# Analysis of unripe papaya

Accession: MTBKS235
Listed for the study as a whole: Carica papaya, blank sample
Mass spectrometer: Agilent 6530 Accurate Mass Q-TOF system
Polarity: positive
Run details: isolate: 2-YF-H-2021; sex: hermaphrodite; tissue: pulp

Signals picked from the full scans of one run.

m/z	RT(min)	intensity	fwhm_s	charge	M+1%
531.402	40.06	4.4e3	11	-	-
704.514	40.07	1.5e3	2	-	-
465.336	40.07	1.5e3	4	-	-
712.602	40.07	1.4e3	11	-	-
163.132	40.09	1.8e3	5	-	-
312.357	40.09	1.9e3	24	-	-
487.430	40.10	1.3e3	3	-	-
139.110	40.11	1.3e3	12	-	-
239.128	40.12	2.8e3	17	-	-
446.407	40.12	2.0e3	14	-	-
239.129	40.14	2.4e3	3	-	-
452.320	40.14	1.3e3	2	-	-
391.435	40.15	2.9e3	9	-	-
472.429	40.16	2.3e3	15	-	-
459.419	40.16	2.7e3	16	-	-
465.332	40.18	2.2e3	12	-	-
934.771	40.19	3.8e3	35	-	-
315.251	40.19	2.4e3	10	-	-
704.511	40.20	1.3e3	7	-	-
935.774	40.22	1.7e3	23	-	-
450.363	40.22	1.3e3	3	-	-
728.590	40.23	1.3e3	4	-	-
770.611	40.24	2.2e3	20	-	-
312.360	40.24	1.3e3	15	-	-
112.086	40.25	1.9e3	153	-	-
771.612	40.25	1.5e3	22	-	-
172.097	40.28	1.9e3	14	-	-
447.344	40.28	1.5e3	4	1	48
663.455	40.28	1.5e3	2	-	-
698.584	40.29	1.9e3	27	-	-
992.822	40.29	1.8e3	32	1	41
752.598	40.29	1.7e3	19	-	-
684.565	40.29	2.1e3	49	1	50
712.593	40.29	1.8e3	3	-	-
239.128	40.31	3.1e3	3	-	-
991.820	40.31	2.4e3	33	-	-
391.433	40.31	1.7e3	2	-	-
670.464	40.31	3.8e3	13	-	-
405.297	40.31	1.5e3	19	-	-
740.630	40.32	1.6e3	39	-	-
